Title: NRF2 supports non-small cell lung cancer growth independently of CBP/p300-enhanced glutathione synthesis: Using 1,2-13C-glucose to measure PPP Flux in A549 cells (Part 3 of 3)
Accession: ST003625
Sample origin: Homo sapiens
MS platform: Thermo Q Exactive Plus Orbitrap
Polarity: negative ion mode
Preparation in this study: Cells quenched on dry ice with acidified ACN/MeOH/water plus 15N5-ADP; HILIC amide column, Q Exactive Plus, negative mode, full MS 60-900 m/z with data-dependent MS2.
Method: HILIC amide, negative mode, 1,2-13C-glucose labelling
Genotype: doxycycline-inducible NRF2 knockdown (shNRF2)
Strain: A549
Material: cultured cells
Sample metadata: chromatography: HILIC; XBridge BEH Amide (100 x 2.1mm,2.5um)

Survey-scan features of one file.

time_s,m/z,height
288,133.063,7.6e5
288,268.916,4.7e5
288,193.035,4.0e5
288,161.045,3.4e5
288,270.923,3.4e5
289,117.009,1.3e6
289,82.953,5.9e5
289,239.023,3.7e5
289,317.099,1.1e6
289,133.018,9.2e5
289,352.046,8.8e5
289,308.056,4.1e5
289,61.987,1.3e6
289,132.964,8.3e5
289,388.066,5.2e5
289,179.019,5.1e5
289,160.911,4.3e5
289,125.042,4.1e5
289,226.986,3.4e5
289,140.962,3.3e5
290,61.017,4.9e6
290,191.019,2.4e6
290,116.071,1.6e6
290,117.009,1.2e6
290,193.026,1.0e6
290,133.018,7.4e5
290,119.025,4.0e5
290,613.141,3.6e5
290,91.030,1.4e6
290,337.035,1.1e6
290,73.028,6.5e5
290,322.045,6.3e5
290,147.029,4.0e5
290,88.987,3.1e6
290,417.028,1.7e6
290,475.089,1.3e6
290,133.008,7.0e5
290,133.064,6.3e5
290,233.078,4.8e5
290,323.048,4.1e5
290,405.074,3.9e5
290,538.047,3.8e5
290,225.099,3.8e5
290,615.147,3.7e5
290,566.124,1.7e6
290,473.082,1.7e6
290,282.558,1.5e6
290,443.071,8.2e5
290,568.131,5.2e5
290,226.035,4.3e5
290,537.044,3.8e5
290,196.074,3.8e5
290,283.562,3.3e5
291,403.009,2.8e6
291,96.008,2.3e6
291,128.034,2.0e6
291,607.175,9.6e5
291,387.045,4.2e5
291,325.065,2.6e6
291,117.018,2.2e6
291,146.045,1.6e6
291,307.097,1.6e6
291,423.043,1.2e6
291,132.963,7.2e5
291,289.087,6.9e5
291,198.999,5.8e5
291,445.078,5.5e5
291,310.957,4.3e5
291,134.046,2.3e6
291,325.035,6.9e5
291,138.970,3.2e5
291,491.083,1.5e6
291,91.030,1.4e6
291,254.900,1.2e6
291,256.907,1.2e6
291,154.061,1.2e6
291,312.964,7.7e5
291,116.982,4.0e5
291,225.008,3.6e5
291,251.020,3.3e5
292,489.077,2.0e6
292,314.971,3.3e5
292,473.072,5.1e6
292,335.066,1.1e6
292,133.062,6.8e5
292,133.020,6.0e5
292,342.975,5.2e5
292,291.971,4.4e5
292,286.918,3.8e5
292,186.992,5.1e6
292,333.059,3.5e6
292,266.900,2.0e6
292,324.964,1.7e6
292,268.907,1.7e6
292,322.958,1.2e6
292,338.971,9.8e5
292,352.968,7.6e5
292,326.971,7.2e5
292,356.981,3.4e5
293,61.017,4.8e6
293,336.964,2.7e6
293,334.958,1.9e6
293,354.975,1.0e6
293,148.964,7.2e5
293,150.970,5.7e5
293,211.037,3.3e5
293,158.938,3.9e5
293,282.953,3.6e6
293,252.942,3.5e6
293,254.949,3.4e6
293,284.960,2.7e6
293,225.003,1.1e6
293,261.020,2.4e6
293,566.051,1.0e6
293,289.068,7.0e5
293,565.048,5.6e5
293,79.956,5.6e5
293,592.046,4.3e5
293,589.037,3.5e5
294,212.971,1.1e6
294,216.909,9.2e5
294,387.035,8.0e5
294,216.918,7.7e5
294,429.032,6.1e5
294,590.040,4.5e5
294,271.057,3.3e5
294,97.958,1.8e6
294,176.916,1.7e6
294,195.926,1.1e6
294,178.962,5.6e5
294,63.118,4.6e5
294,591.044,3.9e5
294,343.032,3.6e5
294,426.023,7.6e5
294,307.996,7.4e5
294,289.986,4.2e5
295,259.022,3.5e6
295,421.065,1.2e6
295,308.006,1.0e6
295,120.980,8.8e5
295,174.937,7.2e5
295,329.988,5.3e5
295,472.065,4.2e5
295,329.978,3.9e5
295,289.995,3.8e5
295,358.997,5.2e6
295,192.017,2.8e6
295,232.010,2.3e6
295,356.990,2.1e6
295,91.030,1.4e6
295,428.029,7.1e5
295,196.885,6.1e5
295,430.036,3.9e5
295,360.025,6.5e5
295,132.964,5.0e5
295,212.979,1.1e6
295,114.935,7.1e5
295,158.911,4.6e5
295,90.046,4.6e5
295,210.991,4.5e5
296,249.977,5.0e5
296,163.051,3.9e5
296,65.013,1.2e6
296,203.067,1.0e6
296,266.020,4.3e5
296,233.030,4.1e5
296,103.030,4.0e5
296,184.037,3.9e5
296,163.024,3.4e5
296,186.964,1.2e6
296,297.004,4.5e5
296,250.046,4.4e5
296,231.014,3.9e5
296,60.992,3.6e6
296,209.009,2.0e6
296,236.023,1.7e6
296,237.007,8.9e5
296,165.018,7.9e5
296,236.030,5.5e5
296,133.063,4.9e5
297,130.086,3.0e6
297,252.004,6.7e5
297,337.083,1.8e6
297,220.939,5.7e5
297,155.009,5.1e5
297,112.050,3.5e6
297,118.997,1.0e6
297,114.935,9.4e5
297,123.901,9.1e5
297,209.030,8.3e5
297,117.009,7.8e5
297,197.057,4.5e5
297,211.037,4.5e5
297,376.044,3.5e5
298,155.001,2.9e6
298,114.055,2.1e6
298,305.045,1.2e6
298,147.029,1.0e6
298,132.964,5.4e5
298,243.895,5.1e5
